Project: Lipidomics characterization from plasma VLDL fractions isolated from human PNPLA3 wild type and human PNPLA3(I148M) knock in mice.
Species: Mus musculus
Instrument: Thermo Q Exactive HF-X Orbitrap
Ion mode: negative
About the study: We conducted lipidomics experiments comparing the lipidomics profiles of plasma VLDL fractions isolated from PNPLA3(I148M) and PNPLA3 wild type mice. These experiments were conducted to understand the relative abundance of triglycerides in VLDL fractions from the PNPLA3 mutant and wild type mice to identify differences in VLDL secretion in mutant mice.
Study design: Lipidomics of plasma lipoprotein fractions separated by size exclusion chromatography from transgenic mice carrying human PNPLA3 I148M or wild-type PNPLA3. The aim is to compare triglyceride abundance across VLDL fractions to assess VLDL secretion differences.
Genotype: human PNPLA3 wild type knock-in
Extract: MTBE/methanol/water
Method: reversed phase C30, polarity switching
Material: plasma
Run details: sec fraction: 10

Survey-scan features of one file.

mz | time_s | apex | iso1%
208.0726 | 709 | 6.8e4 | -
640.8102 | 709 | 8.0e4 | -
249.1173 | 713 | 1.0e5 | -
247.7948 | 713 | 7.3e4 | -
540.9238 | 713 | 5.4e4 | -
249.0234 | 714 | 1.6e5 | -
224.9580 | 714 | 1.2e5 | -
770.9621 | 714 | 6.0e4 | -
212.9650 | 714 | 5.4e4 | -
384.9486 | 715 | 8.9e4 | -
304.9144 | 715 | 7.9e4 | -
514.9213 | 715 | 7.3e4 | -
634.8815 | 715 | 6.0e4 | -
455.1510 | 715 | 4.9e4 | -
249.2141 | 716 | 1.1e5 | -
582.9084 | 716 | 7.3e4 | -
443.1509 | 716 | 6.3e4 | -
590.8981 | 716 | 5.0e4 | -
311.1692 | 717 | 1.1e5 | -
243.0605 | 717 | 7.0e4 | -
250.9806 | 717 | 1.0e5 | -
245.9890 | 718 | 1.0e5 | -
362.8761 | 718 | 8.2e4 | -
403.0936 | 718 | 6.2e4 | -
249.9640 | 719 | 1.3e5 | -
455.4115 | 719 | 5.4e4 | -
353.9548 | 720 | 1.1e5 | -
812.6291 | 720 | 8.6e4 | -
828.5644 | 722 | 2.1e5 | 46
248.9372 | 722 | 1.4e5 | -
843.5952 | 722 | 7.0e4 | 76
249.9639 | 723 | 1.3e5 | -
249.1207 | 723 | 7.4e4 | -
735.5825 | 723 | 6.4e4 | -
618.8678 | 724 | 1.6e5 | -
640.8107 | 724 | 9.3e4 | -
514.8941 | 724 | 1.1e5 | -
294.9539 | 724 | 7.8e4 | -
231.0482 | 724 | 7.3e4 | -
311.0479 | 724 | 6.0e4 | -
376.0678 | 724 | 5.9e4 | -
658.8200 | 725 | 6.5e4 | -
325.1845 | 726 | 7.1e4 | -
638.8135 | 726 | 6.0e4 | -
287.0988 | 727 | 5.8e4 | -
778.6389 | 728 | 1.2e5 | -
550.9453 | 728 | 9.6e4 | -
642.8076 | 728 | 7.6e4 | -
747.5686 | 729 | 1.3e5 | -
582.8819 | 729 | 9.8e4 | -
280.0899 | 729 | 8.7e4 | -
720.5911 | 730 | 1.8e5 | 72
452.9233 | 730 | 1.3e5 | -
249.9638 | 730 | 1.1e5 | -
372.1275 | 730 | 7.6e4 | -
346.9976 | 730 | 7.4e4 | -
362.9419 | 730 | 6.9e4 | -
590.8990 | 731 | 6.5e4 | -
799.6105 | 731 | 1.8e5 | -
747.6129 | 731 | 1.7e5 | -
610.8426 | 731 | 8.3e4 | -
249.2138 | 732 | 1.2e5 | -
284.9429 | 732 | 8.3e4 | -
248.9283 | 732 | 7.5e4 | -
634.8820 | 732 | 6.1e4 | -
262.0752 | 733 | 2.4e5 | -
488.8622 | 733 | 1.2e5 | -
397.3692 | 733 | 1.1e5 | -
616.8695 | 733 | 8.0e4 | -
555.4984 | 733 | 7.7e4 | -
592.8303 | 733 | 6.0e4 | -
522.9102 | 734 | 2.5e5 | -
727.6012 | 734 | 1.2e5 | -
411.3851 | 734 | 1.1e5 | -
690.9558 | 734 | 1.0e5 | -
544.8523 | 734 | 1.0e5 | -
455.4115 | 734 | 9.8e4 | -
448.9965 | 734 | 8.0e4 | -
587.8415 | 734 | 6.1e4 | -
218.0781 | 734 | 5.5e4 | -
224.9531 | 735 | 1.4e5 | -
602.8526 | 735 | 1.2e5 | -
528.8142 | 735 | 1.1e5 | -
358.0859 | 735 | 9.8e4 | -
439.4162 | 735 | 9.5e4 | -
496.9741 | 735 | 8.3e4 | -
460.8920 | 736 | 2.3e5 | -
548.8831 | 736 | 2.2e5 | -
566.8928 | 736 | 1.6e5 | -
532.9319 | 736 | 1.6e5 | -
357.0644 | 736 | 1.6e5 | -
422.9368 | 736 | 1.5e5 | -
526.8168 | 736 | 1.5e5 | -
474.9333 | 736 | 1.3e5 | -
471.9431 | 736 | 1.3e5 | -
413.0907 | 736 | 1.3e5 | -
542.8308 | 736 | 1.2e5 | -
558.8686 | 736 | 1.2e5 | -
438.9495 | 736 | 1.1e5 | -
253.1448 | 736 | 1.1e5 | -
598.8577 | 736 | 1.0e5 | -
407.1693 | 736 | 6.8e4 | -
814.6016 | 736 | 6.4e4 | -
420.9399 | 736 | 5.9e4 | -
606.7842 | 736 | 5.2e4 | -
398.8867 | 737 | 2.3e5 | -
540.8337 | 737 | 1.6e5 | -
474.9076 | 737 | 1.5e5 | -
424.9339 | 737 | 1.4e5 | -
342.0534 | 737 | 1.0e5 | -
794.9523 | 737 | 1.0e5 | -
236.1056 | 737 | 1.0e5 | -
458.9558 | 737 | 9.0e4 | -
209.1543 | 737 | 8.7e4 | -
620.7996 | 737 | 7.2e4 | -
476.9048 | 737 | 7.0e4 | -
473.9396 | 737 | 6.8e4 | -
572.8221 | 738 | 2.4e5 | -
480.9608 | 738 | 2.3e5 | 45
534.8673 | 738 | 2.0e5 | -
472.9110 | 738 | 1.9e5 | -
504.8758 | 738 | 1.9e5 | -
564.8959 | 738 | 1.6e5 | -
527.4671 | 738 | 1.4e5 | -
250.1603 | 738 | 1.3e5 | -
453.4320 | 738 | 1.2e5 | -
600.8545 | 738 | 1.2e5 | -
499.4362 | 738 | 1.2e5 | -
770.9616 | 738 | 1.2e5 | -
538.8374 | 738 | 1.1e5 | -
496.8504 | 738 | 1.0e5 | -
622.7968 | 738 | 1.0e5 | -
468.9164 | 738 | 9.8e4 | -
287.0987 | 738 | 8.1e4 | -
436.9526 | 738 | 7.4e4 | -
530.8116 | 738 | 6.3e4 | -
508.8698 | 739 | 1.9e5 | -
590.8327 | 739 | 1.9e5 | -
212.9790 | 739 | 1.9e5 | -
570.8257 | 739 | 1.8e5 | -
519.9196 | 739 | 1.7e5 | -
530.9347 | 739 | 1.7e5 | -
359.1083 | 739 | 1.6e5 | -
568.8918 | 739 | 1.6e5 | -
534.9302 | 739 | 1.4e5 | -
488.9490 | 739 | 1.0e5 | -
510.8658 | 739 | 1.0e5 | -
436.9781 | 739 | 8.7e4 | -
844.9488 | 739 | 7.3e4 | -
562.8982 | 739 | 6.8e4 | -
574.8197 | 739 | 1.5e5 | -
701.5859 | 739 | 1.4e5 | -
208.0726 | 739 | 1.4e5 | -
425.4007 | 739 | 1.2e5 | -
918.6149 | 739 | 1.1e5 | -
483.4428 | 739 | 1.1e5 | -
539.8651 | 739 | 9.7e4 | -
524.8201 | 739 | 9.2e4 | -
432.9845 | 739 | 7.3e4 | -
494.8530 | 740 | 2.2e5 | -
521.9166 | 740 | 1.5e5 | -
454.9009 | 740 | 1.5e5 | -
582.8440 | 740 | 1.0e5 | -
544.8275 | 740 | 9.6e4 | -
541.8621 | 740 | 9.5e4 | -
383.3534 | 740 | 9.1e4 | -
723.6218 | 740 | 8.5e4 | -
372.1272 | 740 | 8.4e4 | -
543.0276 | 740 | 6.5e4 | -
505.9037 | 741 | 2.0e5 | -
470.9135 | 741 | 1.8e5 | -
688.9588 | 741 | 1.2e5 | -
576.8163 | 741 | 1.1e5 | -
483.9612 | 741 | 9.7e4 | -
434.9807 | 741 | 8.0e4 | -
528.9380 | 741 | 6.3e4 | -
450.9939 | 741 | 6.1e4 | -
262.9896 | 742 | 1.1e5 | -
455.1520 | 742 | 1.1e5 | -
369.1033 | 742 | 1.0e5 | -
722.6182 | 742 | 1.0e5 | -
793.6309 | 742 | 9.8e4 | -
457.1673 | 742 | 8.9e4 | -
278.1111 | 742 | 7.4e4 | -
777.6357 | 743 | 2.4e5 | -
813.5988 | 743 | 2.3e5 | 55
876.5234 | 743 | 1.2e5 | -
267.0680 | 743 | 1.1e5 | -
355.0871 | 743 | 1.1e5 | -
300.0815 | 743 | 1.0e5 | -
507.2077 | 743 | 1.0e5 | -
315.0820 | 743 | 9.1e4 | -
284.9431 | 743 | 8.4e4 | -
290.1197 | 743 | 8.2e4 | -
427.1564 | 743 | 7.6e4 | -
325.1845 | 743 | 6.7e4 | -
239.0672 | 743 | 6.7e4 | -
249.9639 | 744 | 1.4e5 | -
658.8194 | 744 | 7.3e4 | -
313.0465 | 744 | 5.5e4 | -
372.1141 | 745 | 1.7e5 | -
536.9292 | 745 | 1.7e5 | -
656.8232 | 745 | 1.3e5 | -
616.8710 | 745 | 1.2e5 | -
287.0696 | 745 | 1.2e5 | -
414.1248 | 745 | 9.2e4 | -
344.0910 | 745 | 5.4e4 | -
608.8466 | 746 | 2.1e5 | -
590.8983 | 746 | 1.1e5 | -
582.9091 | 747 | 7.6e4 | -
231.0487 | 747 | 6.0e4 | -
638.8121 | 747 | 5.9e4 | -
247.9829 | 747 | 5.2e4 | -
249.1160 | 747 | 9.6e4 | -
247.7949 | 747 | 9.2e4 | -
652.8293 | 747 | 7.6e4 | -
762.6043 | 747 | 6.4e4 | -
562.8745 | 748 | 2.1e5 | -
350.8677 | 748 | 2.1e5 | -
225.8971 | 748 | 1.3e5 | -
224.9576 | 748 | 9.9e4 | -
280.0900 | 748 | 8.4e4 | -
376.0680 | 750 | 6.3e4 | -
348.8594 | 751 | 1.4e5 | -
299.9192 | 751 | 1.1e5 | -
248.9495 | 752 | 2.1e5 | -
582.8816 | 753 | 7.3e4 | -
610.8425 | 754 | 9.0e4 | -
590.8977 | 754 | 6.0e4 | -
358.8994 | 755 | 2.2e5 | -
236.9299 | 755 | 1.0e5 | -
640.8103 | 755 | 9.6e4 | -
301.5251 | 755 | 6.1e4 | -
552.9428 | 756 | 1.1e5 | -
200.9190 | 756 | 9.5e4 | -
467.4474 | 756 | 6.2e4 | -
248.8270 | 757 | 8.7e4 | -
701.5864 | 757 | 5.5e4 | -
224.9570 | 758 | 1.0e5 | -
353.9549 | 758 | 8.6e4 | -
756.9455 | 758 | 6.7e4 | -
376.0681 | 759 | 7.9e4 | -
369.1032 | 759 | 7.6e4 | -
209.1543 | 759 | 6.6e4 | -
287.0987 | 761 | 7.8e4 | -
249.1186 | 763 | 9.3e4 | -
735.5819 | 763 | 6.1e4 | -
616.8702 | 764 | 7.4e4 | -
455.1517 | 764 | 7.0e4 | -
397.3690 | 764 | 6.4e4 | -
814.6024 | 765 | 7.7e4 | -
425.4006 | 765 | 6.9e4 | -
301.1151 | 765 | 6.9e4 | -
649.5536 | 766 | 1.3e5 | 47
534.9315 | 766 | 7.8e4 | -
346.9974 | 768 | 8.3e4 | -
642.8075 | 768 | 6.8e4 | -
582.8816 | 768 | 6.6e4 | -
514.8937 | 769 | 1.0e5 | -
237.0757 | 769 | 7.9e4 | -
224.9548 | 770 | 1.3e5 | -
540.9241 | 770 | 7.4e4 | -
285.9094 | 770 | 6.8e4 | -
300.0818 | 770 | 6.6e4 | -
235.9192 | 770 | 6.5e4 | -
355.0873 | 771 | 8.7e4 | -
770.9614 | 771 | 6.8e4 | -
492.8565 | 771 | 5.1e4 | -
446.9064 | 771 | 1.2e5 | -
688.9582 | 771 | 6.4e4 | -
527.4668 | 771 | 5.7e4 | -
304.9144 | 772 | 8.7e4 | -
372.9018 | 772 | 5.5e4 | -
218.0781 | 772 | 4.9e4 | -
224.9511 | 773 | 1.4e5 | -
231.0487 | 773 | 5.1e4 | -
259.9359 | 774 | 7.9e4 | -
242.1766 | 774 | 7.7e4 | -
783.6431 | 774 | 5.8e4 | -
358.0866 | 775 | 6.5e4 | -
507.2076 | 776 | 6.9e4 | -
386.1305 | 776 | 5.4e4 | -
612.5940 | 776 | 5.4e4 | -
828.5765 | 777 | 8.1e4 | -
247.7948 | 778 | 9.7e4 | -
287.0987 | 778 | 6.0e4 | -
248.7302 | 778 | 1.1e5 | -
425.4002 | 779 | 7.1e4 | -
284.9429 | 780 | 7.6e4 | -
582.8820 | 780 | 7.4e4 | -
690.9558 | 780 | 6.1e4 | -
467.9486 | 781 | 6.6e4 | -
481.4631 | 781 | 6.1e4 | -
299.9192 | 782 | 1.4e5 | -
735.5814 | 783 | 7.3e4 | -
224.9557 | 785 | 1.2e5 | -
301.5237 | 785 | 6.3e4 | -
610.8430 | 786 | 9.7e4 | -
249.2194 | 786 | 6.2e4 | -
756.9458 | 787 | 8.8e4 | -
604.8518 | 788 | 1.8e5 | -
249.9638 | 788 | 1.3e5 | -
331.1129 | 788 | 9.2e4 | -
212.9649 | 788 | 7.6e4 | -
584.9065 | 789 | 2.4e5 | -
330.1120 | 789 | 2.1e5 | -
538.9268 | 789 | 1.6e5 | -
355.0875 | 789 | 1.5e5 | -
534.9317 | 789 | 1.1e5 | -
386.1299 | 789 | 1.1e5 | -
492.8560 | 789 | 1.0e5 | -
556.8714 | 789 | 9.0e4 | -
411.3851 | 789 | 8.7e4 | -
249.0090 | 790 | 2.1e5 | -
244.1136 | 790 | 2.0e5 | -
299.0978 | 790 | 1.7e5 | -
527.4674 | 790 | 1.4e5 | -
844.9482 | 790 | 1.1e5 | -
911.5869 | 790 | 6.2e4 | -
471.1461 | 790 | 5.8e4 | -
281.9863 | 790 | 5.7e4 | -
554.9389 | 790 | 5.4e4 | -
574.8849 | 791 | 2.0e5 | -
372.1139 | 791 | 2.0e5 | -
484.9550 | 791 | 1.8e5 | -
814.6004 | 791 | 1.7e5 | -
500.9068 | 791 | 1.4e5 | -
927.5641 | 791 | 1.3e5 | -
880.6173 | 791 | 1.3e5 | -
652.8291 | 791 | 1.2e5 | -
881.6208 | 791 | 1.2e5 | -
582.9093 | 791 | 1.1e5 | -
455.4113 | 791 | 1.0e5 | -
1069.5552 | 791 | 1.0e5 | -
480.9608 | 791 | 9.6e4 | -
325.1845 | 791 | 8.7e4 | -
788.5803 | 791 | 8.2e4 | -
299.9192 | 791 | 8.2e4 | -
301.1149 | 791 | 8.0e4 | -
486.9523 | 791 | 7.2e4 | -
235.9192 | 791 | 6.6e4 | -
737.5844 | 792 | 2.2e5 | 44
455.1517 | 792 | 1.4e5 | -
688.9580 | 792 | 1.2e5 | -
456.8981 | 792 | 1.2e5 | -
508.8938 | 792 | 1.2e5 | -
458.8947 | 792 | 1.1e5 | -
1002.5752 | 792 | 9.1e4 | -
548.9487 | 792 | 9.0e4 | -
357.1527 | 792 | 8.9e4 | -
798.0208 | 792 | 8.8e4 | -
588.8359 | 792 | 8.7e4 | -
249.2138 | 792 | 8.0e4 | -
542.8547 | 792 | 8.0e4 | -
506.8973 | 792 | 2.4e5 | -
552.8773 | 792 | 2.4e5 | -
550.8802 | 792 | 2.0e5 | -
618.8678 | 792 | 2.0e5 | -
538.8611 | 792 | 1.9e5 | -
482.9580 | 792 | 1.8e5 | -
554.8741 | 792 | 1.7e5 | -
369.1032 | 792 | 1.5e5 | -
536.8643 | 792 | 1.4e5 | -
590.8985 | 792 | 1.3e5 | -
793.6306 | 792 | 1.3e5 | -
472.9363 | 792 | 1.3e5 | -
287.0696 | 792 | 1.3e5 | -
540.9239 | 792 | 1.3e5 | -
253.1448 | 792 | 1.2e5 | -
552.9426 | 792 | 1.1e5 | -
427.1562 | 792 | 1.1e5 | -
344.0908 | 792 | 1.0e5 | -
466.9448 | 792 | 1.0e5 | -
248.8303 | 792 | 1.0e5 | -
280.0899 | 792 | 9.8e4 | -
690.9555 | 792 | 9.6e4 | -
341.1083 | 792 | 9.1e4 | -
506.8728 | 792 | 8.8e4 | 130
555.4985 | 792 | 8.2e4 | -
772.9597 | 792 | 8.1e4 | -
490.8590 | 792 | 7.5e4 | -
534.8669 | 792 | 7.5e4 | -
485.1619 | 792 | 7.1e4 | -
632.8833 | 792 | 6.4e4 | -
460.8921 | 792 | 5.4e4 | -
536.9297 | 793 | 2.4e5 | -
343.1241 | 793 | 2.2e5 | -
787.5766 | 793 | 1.5e5 | -
770.9616 | 793 | 1.5e5 | -
231.1102 | 793 | 1.1e5 | -
514.9216 | 793 | 1.1e5 | -
602.8541 | 793 | 1.1e5 | -
209.1542 | 793 | 1.0e5 | -
208.0725 | 793 | 1.0e5 | -
314.1088 | 793 | 9.8e4 | -
317.0967 | 793 | 9.6e4 | -
586.8382 | 793 | 9.6e4 | -
573.8916 | 793 | 8.4e4 | -
345.9827 | 793 | 8.2e4 | -
795.5927 | 793 | 7.8e4 | -
